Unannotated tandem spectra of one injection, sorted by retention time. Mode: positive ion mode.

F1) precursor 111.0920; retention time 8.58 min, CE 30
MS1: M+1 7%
{"mz": [70.0653, 111.0919], "relInt": [22, 100]}

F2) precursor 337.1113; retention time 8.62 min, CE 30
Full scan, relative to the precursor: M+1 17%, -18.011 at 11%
{"mz": [182.0829, 205.0689, 337.1114], "relInt": [1, 1, 100]}

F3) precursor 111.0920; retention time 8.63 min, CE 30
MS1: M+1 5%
{"mz": [70.0654, 111.0920], "relInt": [22, 100]}

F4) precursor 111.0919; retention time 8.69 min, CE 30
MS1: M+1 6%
{"mz": [70.0653, 111.0920], "relInt": [22, 100]}

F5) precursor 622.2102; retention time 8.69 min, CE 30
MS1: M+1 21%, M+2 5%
{"mz": [86.0966, 104.1072, 221.0193, 280.0929], "relInt": [5, 32, 54, 100]}

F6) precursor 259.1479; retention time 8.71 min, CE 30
{"mz": [87.0999, 104.1073, 105.1107, 125.0002, 126.0036, 184.0738, 185.0773], "relInt": [6, 66, 100, 11, 4, 5, 9]}

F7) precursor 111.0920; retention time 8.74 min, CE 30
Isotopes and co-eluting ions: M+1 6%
{"mz": [70.0654, 111.0920], "relInt": [21, 100]}

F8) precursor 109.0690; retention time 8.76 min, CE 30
{"mz": [63.0635, 91.0584, 109.0691], "relInt": [100, 17, 5]}

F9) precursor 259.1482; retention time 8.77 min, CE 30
{"mz": [86.0965, 87.1000, 104.1072, 105.1107, 125.0000, 184.0739, 185.0774], "relInt": [4, 5, 68, 100, 11, 5, 8]}

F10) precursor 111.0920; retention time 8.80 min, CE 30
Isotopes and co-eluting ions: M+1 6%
{"mz": [70.0654, 111.0920], "relInt": [22, 100]}

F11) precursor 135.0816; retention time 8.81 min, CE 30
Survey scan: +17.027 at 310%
{"mz": [88.0696, 89.0760, 90.0604, 135.0815], "relInt": [23, 100, 6, 44]}

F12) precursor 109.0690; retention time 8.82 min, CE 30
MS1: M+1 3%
{"mz": [63.0635, 91.0584, 109.0693], "relInt": [100, 16, 7]}

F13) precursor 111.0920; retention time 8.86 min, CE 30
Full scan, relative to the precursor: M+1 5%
{"mz": [70.0654, 111.0920], "relInt": [21, 100]}

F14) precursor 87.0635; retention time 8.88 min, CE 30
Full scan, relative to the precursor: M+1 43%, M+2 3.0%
{"mz": [59.0687, 70.0290, 70.0653, 87.0635], "relInt": [54, 34, 6, 100]}

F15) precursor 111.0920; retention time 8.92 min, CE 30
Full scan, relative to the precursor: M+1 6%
{"mz": [70.0654, 111.0919], "relInt": [21, 100]}

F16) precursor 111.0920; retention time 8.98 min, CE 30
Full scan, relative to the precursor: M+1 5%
{"mz": [70.0653, 111.0920], "relInt": [23, 100]}

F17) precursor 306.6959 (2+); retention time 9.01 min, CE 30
{"mz": [69.0700, 70.0654, 86.0966, 215.1395, 268.1414, 285.1678, 306.6950, 371.2403, 482.2746, 499.2994, 500.3023], "relInt": [7, 6, 100, 8, 13, 8, 10, 12, 8, 33, 6]}

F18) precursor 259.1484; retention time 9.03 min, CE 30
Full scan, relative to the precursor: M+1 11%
{"mz": [97.0287, 104.1072, 105.1107], "relInt": [100, 36, 57]}

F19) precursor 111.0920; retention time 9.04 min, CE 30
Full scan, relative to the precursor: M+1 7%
{"mz": [70.0653, 111.0919], "relInt": [22, 100]}

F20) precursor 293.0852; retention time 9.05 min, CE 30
{"mz": [86.0965, 121.9170, 131.0474, 258.9744, 293.0851], "relInt": [1, 1, 1, 1, 100]}

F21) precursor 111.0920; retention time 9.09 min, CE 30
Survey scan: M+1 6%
{"mz": [70.0653, 111.0919], "relInt": [22, 100]}

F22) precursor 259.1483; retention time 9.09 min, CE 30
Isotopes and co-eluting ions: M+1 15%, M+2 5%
{"mz": [52.5114, 55.8050, 58.6241, 66.6964, 71.1641, 141.3626, 195.0736, 202.2075, 212.4224], "relInt": [57, 58, 58, 61, 64, 62, 94, 68, 100]}

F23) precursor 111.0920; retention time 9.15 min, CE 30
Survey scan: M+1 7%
{"mz": [70.0654, 111.0920], "relInt": [21, 100]}

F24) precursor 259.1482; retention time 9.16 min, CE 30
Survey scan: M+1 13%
{"mz": [57.7741, 63.6197, 63.7502, 65.7451, 70.5338, 83.5933, 90.8663, 104.1069, 215.2426], "relInt": [72, 86, 74, 87, 86, 83, 74, 100, 84]}

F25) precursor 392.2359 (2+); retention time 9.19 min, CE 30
{"mz": [70.0654, 86.0966, 149.0235, 157.0979, 185.0924, 198.1394, 199.1812, 227.1765, 373.2097, 470.2613, 557.2951, 558.2968], "relInt": [16, 100, 8, 13, 11, 6, 37, 11, 11, 12, 31, 8]}

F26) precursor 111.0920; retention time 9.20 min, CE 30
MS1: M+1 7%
{"mz": [70.0654, 111.0920], "relInt": [22, 100]}

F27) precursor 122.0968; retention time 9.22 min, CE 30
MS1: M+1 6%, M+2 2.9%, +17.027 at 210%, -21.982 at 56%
{"mz": [79.0547, 122.0968], "relInt": [1, 100]}

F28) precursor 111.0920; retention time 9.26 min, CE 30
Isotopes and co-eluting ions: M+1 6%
{"mz": [70.0653, 111.0919], "relInt": [22, 100]}

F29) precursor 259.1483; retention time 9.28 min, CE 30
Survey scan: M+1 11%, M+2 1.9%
{"mz": [57.5097, 61.3595, 77.4488, 79.9515, 112.2124, 202.2061], "relInt": [54, 64, 52, 57, 62, 100]}

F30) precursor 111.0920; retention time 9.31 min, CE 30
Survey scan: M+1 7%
{"mz": [70.0653, 111.0919], "relInt": [22, 100]}

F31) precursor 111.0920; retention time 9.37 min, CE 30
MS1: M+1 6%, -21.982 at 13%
{"mz": [70.0653, 111.0919], "relInt": [20, 100]}

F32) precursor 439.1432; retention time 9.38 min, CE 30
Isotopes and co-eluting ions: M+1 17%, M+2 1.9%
{"mz": [277.0901, 439.1431], "relInt": [20, 100]}

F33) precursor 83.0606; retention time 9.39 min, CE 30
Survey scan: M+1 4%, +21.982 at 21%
{"mz": [56.0498, 83.0605], "relInt": [2, 100]}

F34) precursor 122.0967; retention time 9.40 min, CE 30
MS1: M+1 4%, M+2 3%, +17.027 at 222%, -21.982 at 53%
{"mz": [122.0602, 122.0967], "relInt": [3, 100]}

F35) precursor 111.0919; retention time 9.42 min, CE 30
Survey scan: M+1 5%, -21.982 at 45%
{"mz": [70.0653, 111.0919], "relInt": [20, 100]}

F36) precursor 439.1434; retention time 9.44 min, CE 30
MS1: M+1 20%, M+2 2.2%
{"mz": [277.0903, 439.1433], "relInt": [17, 100]}

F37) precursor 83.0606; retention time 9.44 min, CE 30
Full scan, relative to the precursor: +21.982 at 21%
{"mz": [56.0498, 83.0606], "relInt": [3, 100]}

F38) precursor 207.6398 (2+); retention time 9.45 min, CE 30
{"mz": [67.0545, 70.0655, 76.0395, 84.0810, 85.0649, 92.0785, 147.6129, 148.1138, 152.0707, 162.1260, 170.1237, 179.1291, 199.1263, 207.6398, 228.1715, 294.2189, 295.2217, 322.2129, 357.2529], "relInt": [24, 5, 73, 46, 10, 8, 89, 5, 20, 5, 13, 43, 27, 100, 51, 72, 4, 24, 5]}

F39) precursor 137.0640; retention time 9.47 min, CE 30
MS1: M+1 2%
{"mz": [75.0301, 76.0364, 91.0584, 119.0533, 137.0638], "relInt": [96, 26, 100, 16, 4]}

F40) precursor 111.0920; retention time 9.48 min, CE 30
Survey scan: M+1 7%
{"mz": [70.0654, 111.0920], "relInt": [21, 100]}

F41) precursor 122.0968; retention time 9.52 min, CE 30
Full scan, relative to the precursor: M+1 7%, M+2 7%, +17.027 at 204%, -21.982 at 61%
{"mz": [64.8853, 122.0967], "relInt": [1, 100]}

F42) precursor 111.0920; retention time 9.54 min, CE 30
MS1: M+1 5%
{"mz": [70.0654, 111.0920], "relInt": [21, 100]}

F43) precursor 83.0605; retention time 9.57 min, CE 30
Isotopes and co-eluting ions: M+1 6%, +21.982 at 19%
{"mz": [56.0498, 83.0606], "relInt": [3, 100]}

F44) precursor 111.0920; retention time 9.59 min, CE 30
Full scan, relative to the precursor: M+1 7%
{"mz": [70.0654, 111.0920], "relInt": [22, 100]}

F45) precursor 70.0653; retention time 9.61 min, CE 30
{"mz": [68.0498, 70.0654], "relInt": [1, 100]}

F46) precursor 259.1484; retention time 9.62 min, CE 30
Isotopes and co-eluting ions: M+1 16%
{"mz": [56.9484, 58.6966, 63.2834, 91.3991, 128.6712, 171.2431, 204.6321, 211.0720, 231.0764], "relInt": [51, 53, 51, 60, 54, 57, 66, 97, 100]}

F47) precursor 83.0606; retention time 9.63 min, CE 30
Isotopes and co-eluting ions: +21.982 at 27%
{"mz": [56.0499, 83.0606], "relInt": [2, 100]}

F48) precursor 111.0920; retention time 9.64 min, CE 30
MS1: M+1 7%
{"mz": [70.0654, 111.0920], "relInt": [21, 100]}

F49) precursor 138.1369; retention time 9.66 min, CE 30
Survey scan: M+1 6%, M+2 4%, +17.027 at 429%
{"mz": [54.9267, 92.1141, 138.1369], "relInt": [1, 1, 100]}

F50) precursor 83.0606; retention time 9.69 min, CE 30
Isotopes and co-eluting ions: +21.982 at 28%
{"mz": [56.0499, 83.0606], "relInt": [3, 100]}

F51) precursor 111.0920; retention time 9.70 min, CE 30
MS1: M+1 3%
{"mz": [70.0654, 111.0920], "relInt": [23, 100]}

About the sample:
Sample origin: Homo sapiens
Instrument: Thermo Q Exactive Plus Orbitrap
Method: HILIC, positive mode
Time: time point 5
Material: jejunum lumen supernatant
Sample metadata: factor: Time point 5
Dataset: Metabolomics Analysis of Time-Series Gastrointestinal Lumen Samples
